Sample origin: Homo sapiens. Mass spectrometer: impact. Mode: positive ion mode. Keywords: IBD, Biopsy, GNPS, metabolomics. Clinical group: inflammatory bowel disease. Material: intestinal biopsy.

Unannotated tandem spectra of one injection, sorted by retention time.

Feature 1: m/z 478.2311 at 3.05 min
89.0609 [3865] 129.1030 [10000] 133.0883 [3816] 185.0912 [3816]

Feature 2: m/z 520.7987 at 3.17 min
127.0857 [10000] 155.0802 [7271] 169.1317 [5210] 197.1269 [3984]
217.0799 [2700] 248.1570 [2346] 284.1582 [3118] 330.1635 [2261]
413.1995 [4937] 498.2891 [1594]

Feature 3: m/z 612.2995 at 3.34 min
110.0717 [3296] 136.0752 [3787] 207.1234 [2659] 237.1206 [10000]
246.1852 [2196] 257.1366 [2399] 265.1142 [3931]

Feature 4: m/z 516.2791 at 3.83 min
177.1110 [463] 513.2762 [854] 513.7686 [940] 514.2748 [765]
516.2802 [10000]

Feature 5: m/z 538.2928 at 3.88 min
535.2895 [681] 536.2896 [320] 538.2902 [10000]

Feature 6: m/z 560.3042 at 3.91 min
84.0855 [286] 177.1094 [320] 557.2951 [847] 557.7897 [320]
558.2903 [345] 560.3045 [10000]

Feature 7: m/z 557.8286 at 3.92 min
89.0583 [10000]

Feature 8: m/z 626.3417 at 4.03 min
541.0049 [854] 622.0209 [521] 623.0258 [10000] 624.0296 [2524]
626.3422 [1249]

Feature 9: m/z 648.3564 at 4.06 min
101.0684 [504] 120.0800 [510] 129.1027 [762] 133.0850 [479]
144.0731 [756] 645.3384 [806] 646.3448 [491] 648.3572 [10000]

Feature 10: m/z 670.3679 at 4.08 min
133.0873 [521] 622.0122 [858] 670.3694 [10000]

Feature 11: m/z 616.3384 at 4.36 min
89.0588 [4641] 133.0846 [8296] 144.0729 [2849] 177.1103 [3310]
415.9687 [2849] 540.0018 [7404] 558.0115 [3994] 613.9998 [3037]
614.3381 [2564] 616.3430 [10000]

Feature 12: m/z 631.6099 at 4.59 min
87.0429 [1159] 89.0600 [6431] 102.0672 [2224] 124.0815 [3713]
133.0848 [10000] 144.0751 [3826] 146.0935 [1724] 166.0885 [1996]
177.1109 [5630] 221.1329 [2218]

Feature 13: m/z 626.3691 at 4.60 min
89.0609 [403] 133.0837 [572] 541.0052 [1171] 622.0209 [517]
623.0258 [10000] 624.0291 [2986]

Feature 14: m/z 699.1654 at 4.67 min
80.0545 [1222] 89.0600 [5381] 102.0672 [3333] 124.0805 [4299]
133.0851 [10000] 144.0771 [2496] 146.0932 [2321] 166.0892 [1354]
177.1111 [3452] 221.1376 [1815]

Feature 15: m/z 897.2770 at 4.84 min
89.0600 [4453] 102.0679 [1333] 124.0793 [3174] 133.0850 [10000]
144.0754 [2046] 146.0927 [1910] 155.0977 [1088] 168.1061 [1028]
177.1103 [4944] 221.1369 [1112]

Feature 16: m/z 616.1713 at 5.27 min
393.9647 [1000] 455.9872 [474] 475.9885 [809] 477.9855 [1056]
540.0021 [2292] 557.1590 [3191] 558.0144 [868] 558.1616 [1265]
614.1790 [1053] 616.1707 [10000]

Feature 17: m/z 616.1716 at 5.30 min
393.9669 [316] 475.9848 [347] 477.9839 [486] 498.1498 [263]
539.9994 [989] 557.1560 [3235] 558.0099 [423] 558.1630 [1591]
614.1747 [864] 616.1709 [10000]

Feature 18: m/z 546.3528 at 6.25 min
104.1053 [1236] 124.9983 [984] 146.9813 [1709] 184.0721 [10000]
185.0741 [755] 339.2881 [1910] 485.2595 [873] 528.3390 [549]
544.3312 [610] 546.3525 [1941]

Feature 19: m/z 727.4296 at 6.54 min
89.0608 [325] 133.0852 [1252] 166.0890 [394] 177.1140 [391]
247.2043 [790] 291.2284 [834] 407.2031 [347] 495.2551 [372]
724.9389 [443] 727.4274 [10000]

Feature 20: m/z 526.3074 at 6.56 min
88.0396 [1013] 98.9851 [968] 155.0080 [1013] 173.0212 [1038]
184.0714 [10000] 185.0750 [734] 267.2626 [619] 341.3015 [8579]
342.3078 [1761] 354.2994 [948]

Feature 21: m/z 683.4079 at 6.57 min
89.0603 [484] 133.0843 [751] 144.0744 [360] 147.0784 [495]
177.1096 [416] 247.2036 [439] 291.2341 [323] 680.3953 [405]
680.8906 [338] 683.4028 [10000]

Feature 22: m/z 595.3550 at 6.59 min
89.0603 [590] 121.0639 [555] 247.2041 [809] 251.0816 [461]
407.2089 [371] 592.3380 [1239] 592.8469 [720] 595.3488 [10000]

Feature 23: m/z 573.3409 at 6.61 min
133.0851 [641] 247.2023 [552] 570.3276 [755] 570.8297 [609]
573.3395 [10000]

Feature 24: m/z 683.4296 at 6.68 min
683.4274 [10000]

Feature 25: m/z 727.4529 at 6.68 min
727.4536 [10000]

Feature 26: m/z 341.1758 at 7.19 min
110.9755 [513] 137.0266 [291] 183.0339 [332] 184.0430 [343]
201.0412 [446] 205.0472 [332] 223.0659 [410] 241.0724 [303]
251.0935 [310] 341.1758 [10000]

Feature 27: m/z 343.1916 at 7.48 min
105.0008 [272] 183.0313 [250] 201.0412 [424] 211.0630 [384]
229.0692 [431] 241.0761 [337] 245.0966 [306] 343.1918 [10000]

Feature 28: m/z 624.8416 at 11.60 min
158.9619 [698] 216.9223 [551] 226.9489 [777] 477.9858 [594]
540.0007 [1212] 558.0137 [408] 622.0240 [10000] 623.0295 [1793]

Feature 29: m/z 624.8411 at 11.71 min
158.9635 [1035] 216.9232 [781] 218.9174 [418] 226.9500 [830]
477.9870 [798] 540.0030 [1379] 558.0144 [520] 622.0231 [10000]
623.0261 [1720]
